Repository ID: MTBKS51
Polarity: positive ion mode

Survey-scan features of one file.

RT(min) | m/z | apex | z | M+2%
16.90 | 569.480 | 9.6e1 | - | -
16.90 | 563.519 | 9.4e1 | - | -
16.90 | 648.648 | 9.1e1 | - | -
16.90 | 670.586 | 8.9e1 | - | -
16.90 | 549.521 | 8.9e1 | - | -
16.90 | 380.331 | 8.6e1 | - | -
16.90 | 568.587 | 8.4e1 | - | -
16.90 | 703.553 | 6.9e1 | - | -
16.90 | 579.477 | 6.6e1 | - | -
16.90 | 385.299 | 5.9e1 | - | -
16.90 | 427.401 | 4.2e1 | - | -
16.90 | 279.164 | 4.2e1 | - | -
16.90 | 517.447 | 1.0e2 | - | -
16.90 | 523.493 | 9.2e1 | - | -
16.90 | 437.384 | 8.9e1 | - | -
16.90 | 640.563 | 8.7e1 | - | -
16.90 | 698.618 | 8.2e1 | - | -
16.90 | 599.511 | 7.8e1 | - | -
16.90 | 540.444 | 7.0e1 | - | -
16.90 | 367.309 | 5.9e1 | - | -
16.90 | 336.293 | 4.3e1 | - | -
16.90 | 702.692 | 4.0e1 | - | -
16.90 | 723.614 | 3.8e1 | - | -
16.90 | 665.456 | 3.5e1 | - | -
16.90 | 649.474 | 3.3e1 | - | -
16.91 | 507.463 | 9.9e1 | - | -
16.91 | 527.436 | 9.8e1 | - | -
16.91 | 610.633 | 8.8e1 | - | -
16.91 | 585.509 | 8.5e1 | - | -
16.91 | 540.562 | 7.0e1 | - | -
16.91 | 660.652 | 6.7e1 | - | -
16.91 | 712.618 | 6.7e1 | - | -
16.91 | 525.521 | 5.7e1 | - | -
16.91 | 368.312 | 5.6e1 | - | -
16.91 | 514.431 | 5.6e1 | - | -
16.91 | 711.594 | 5.6e1 | - | -
16.91 | 382.340 | 4.0e1 | - | -
16.91 | 322.302 | 3.9e1 | - | -
16.92 | 622.632 | 1.1e2 | - | -
16.92 | 850.266 | 1.0e2 | 1 | 65
16.92 | 489.343 | 6.3e1 | - | -
16.92 | 676.679 | 6.0e1 | - | -
16.92 | 689.535 | 4.9e1 | - | -
16.92 | 727.618 | 4.6e1 | - | -
16.92 | 853.259 | 4.3e1 | - | -
16.92 | 704.721 | 4.1e1 | - | -
16.92 | 865.282 | 3.0e1 | - | -
16.93 | 607.564 | 1.1e2 | - | -
16.93 | 630.592 | 9.3e1 | - | -
16.93 | 455.394 | 9.0e1 | - | -
16.93 | 450.403 | 7.8e1 | - | -
16.93 | 541.451 | 7.7e1 | - | -
16.93 | 490.428 | 7.3e1 | - | -
16.93 | 579.577 | 6.7e1 | - | -
16.93 | 399.316 | 6.5e1 | - | -
16.93 | 448.390 | 6.5e1 | - | -
16.93 | 217.106 | 5.8e1 | - | -
16.93 | 692.700 | 5.6e1 | - | -
16.93 | 666.697 | 4.7e1 | - | -
16.94 | 519.466 | 1.0e2 | - | -
16.94 | 662.669 | 7.8e1 | - | -
16.94 | 397.344 | 5.8e1 | - | -
16.94 | 497.389 | 5.4e1 | - | -
16.94 | 355.296 | 4.4e1 | - | -
16.94 | 434.376 | 4.3e1 | - | -
16.94 | 215.131 | 4.1e1 | - | -
16.94 | 718.561 | 3.8e1 | - | -
16.95 | 664.672 | 8.1e1 | - | -
16.95 | 684.596 | 8.0e1 | - | -
16.95 | 703.564 | 8.0e1 | - | -
16.95 | 583.507 | 7.7e1 | - | -
16.95 | 515.429 | 7.4e1 | - | -
16.95 | 716.566 | 6.2e1 | - | -
16.95 | 717.567 | 5.8e1 | - | -
16.95 | 733.563 | 4.1e1 | - | -
16.95 | 748.577 | 4.0e1 | - | -
16.95 | 760.596 | 3.7e1 | - | -
16.95 | 358.264 | 3.2e1 | - | -
16.95 | 550.189 | 1.1e2 | - | -
16.95 | 593.513 | 8.1e1 | - | -
16.95 | 541.152 | 6.3e1 | - | -
16.95 | 426.401 | 5.5e1 | - | -
16.95 | 552.187 | 4.2e1 | - | -
16.95 | 791.605 | 3.6e1 | - | -
16.96 | 477.422 | 8.3e1 | - | -
16.96 | 394.345 | 7.8e1 | - | -
16.96 | 519.149 | 6.9e1 | - | -
16.96 | 686.565 | 6.6e1 | - | -
16.96 | 557.109 | 5.6e1 | - | -
16.96 | 648.556 | 5.2e1 | - | -
16.96 | 732.569 | 4.4e1 | - | -
16.96 | 711.606 | 4.2e1 | - | -
16.97 | 636.632 | 9.7e1 | - | -
16.97 | 591.552 | 8.6e1 | - | -
16.97 | 509.477 | 8.5e1 | - | -
16.97 | 565.554 | 8.3e1 | - | -
16.97 | 489.347 | 7.7e1 | - | -
16.97 | 476.411 | 5.9e1 | - | -
16.97 | 102.090 | 5.6e1 | - | -
16.97 | 690.704 | 4.7e1 | - | -
16.98 | 558.482 | 8.9e1 | - | -
16.98 | 465.419 | 8.1e1 | - | -
16.98 | 542.144 | 3.5e1 | - | -
16.98 | 358.271 | 3.5e1 | - | -
16.99 | 545.479 | 8.9e1 | - | -
16.99 | 518.465 | 8.1e1 | - | -
16.99 | 688.675 | 6.1e1 | - | -
16.99 | 635.629 | 5.8e1 | - | -
17.00 | 598.526 | 1.1e2 | - | -
17.00 | 789.478 | 9.3e1 | - | -
17.00 | 613.531 | 8.6e1 | - | -
17.00 | 674.506 | 5.2e1 | - | -
17.01 | 480.434 | 9.0e1 | - | -
17.01 | 611.651 | 3.2e1 | - | -
17.01 | 425.379 | 7.3e1 | - | -
17.01 | 638.663 | 7.1e1 | - | -
17.01 | 498.511 | 5.5e1 | - | -
17.02 | 716.244 | 8.7e1 | 1 | -
17.02 | 526.543 | 6.9e1 | - | -
17.02 | 699.607 | 6.5e1 | - | -
17.02 | 688.536 | 5.2e1 | - | -
17.02 | 382.333 | 4.3e1 | - | -
17.02 | 651.681 | 3.1e1 | - | -
17.03 | 699.591 | 7.9e1 | - | -
17.03 | 540.560 | 7.2e1 | - | -
17.03 | 668.567 | 6.2e1 | - | -
17.03 | 748.592 | 6.1e1 | - | -
17.03 | 920.717 | 4.7e1 | 1 | -
17.03 | 279.165 | 3.5e1 | - | -
17.04 | 569.490 | 9.1e1 | - | -
17.04 | 481.447 | 7.9e1 | - | -
17.04 | 553.461 | 7.4e1 | - | -
17.05 | 479.437 | 9.9e1 | - | -
17.05 | 588.547 | 9.9e1 | - | -
17.05 | 726.640 | 7.7e1 | - | -
17.05 | 497.474 | 6.6e1 | - | -
17.05 | 686.668 | 5.2e1 | - | -
17.05 | 368.309 | 5.2e1 | - | -
17.05 | 570.606 | 3.7e1 | - | -
17.05 | 373.248 | 3.2e1 | - | -
17.06 | 596.617 | 1.1e2 | - | -
17.06 | 621.596 | 1.1e2 | - | -
17.06 | 560.518 | 1.1e2 | - | -
17.06 | 554.562 | 1.0e2 | - | -
17.06 | 464.412 | 1.0e2 | - | -
17.06 | 530.454 | 1.0e2 | - | -
17.06 | 480.442 | 1.0e2 | - | -
17.06 | 568.481 | 9.7e1 | - | -
17.06 | 495.462 | 9.2e1 | - | -
17.06 | 443.345 | 8.4e1 | - | -
17.06 | 467.430 | 7.9e1 | - | -
17.06 | 406.335 | 7.2e1 | - | -
17.06 | 226.185 | 6.1e1 | - | -
17.06 | 619.443 | 5.8e1 | - | -
17.06 | 704.714 | 5.5e1 | - | -
17.06 | 770.643 | 3.9e1 | - | -
17.06 | 447.360 | 1.1e2 | - | -
17.06 | 473.371 | 1.1e2 | - | -
17.06 | 436.389 | 9.3e1 | - | -
17.06 | 655.567 | 8.7e1 | - | -
17.06 | 555.456 | 8.6e1 | - | -
17.06 | 322.309 | 8.0e1 | - | -
17.06 | 422.373 | 7.2e1 | - | -
17.06 | 435.369 | 7.1e1 | - | -
17.06 | 384.356 | 6.1e1 | - | -
17.06 | 460.381 | 5.7e1 | - | -
17.06 | 666.693 | 5.4e1 | - | -
17.06 | 729.593 | 5.1e1 | - | -
17.06 | 774.603 | 4.3e1 | - | -
17.07 | 546.499 | 1.1e2 | - | -
17.07 | 629.541 | 1.1e2 | - | -
17.07 | 568.491 | 1.1e2 | - | -
17.07 | 477.416 | 1.1e2 | - | -
17.07 | 492.439 | 1.0e2 | - | -
17.07 | 513.429 | 1.0e2 | - | -
17.07 | 746.581 | 9.9e1 | 1 | -
17.07 | 453.412 | 8.4e1 | - | -
17.07 | 526.538 | 8.1e1 | - | -
17.07 | 654.569 | 7.7e1 | - | -
17.07 | 433.356 | 7.3e1 | - | -
17.07 | 705.536 | 6.9e1 | - | -
17.07 | 486.402 | 6.0e1 | - | -
17.07 | 384.350 | 5.9e1 | - | -
17.07 | 791.606 | 5.9e1 | - | -
17.07 | 250.184 | 5.7e1 | - | -
17.07 | 691.693 | 4.6e1 | - | -
17.07 | 484.496 | 4.3e1 | - | -
17.07 | 832.649 | 4.3e1 | - | -
17.07 | 251.187 | 4.2e1 | - | -
17.07 | 716.711 | 3.3e1 | - | -
17.07 | 514.536 | 3.2e1 | - | -
17.08 | 461.384 | 1.1e2 | - | -
17.08 | 492.447 | 1.0e2 | - | -
17.08 | 583.498 | 9.7e1 | - | -
17.08 | 439.395 | 9.4e1 | - | -
17.08 | 312.330 | 9.1e1 | - | -
17.08 | 671.568 | 8.9e1 | - | -
17.08 | 611.196 | 8.7e1 | - | -
17.08 | 672.547 | 8.6e1 | - | -
17.08 | 644.503 | 8.6e1 | - | -
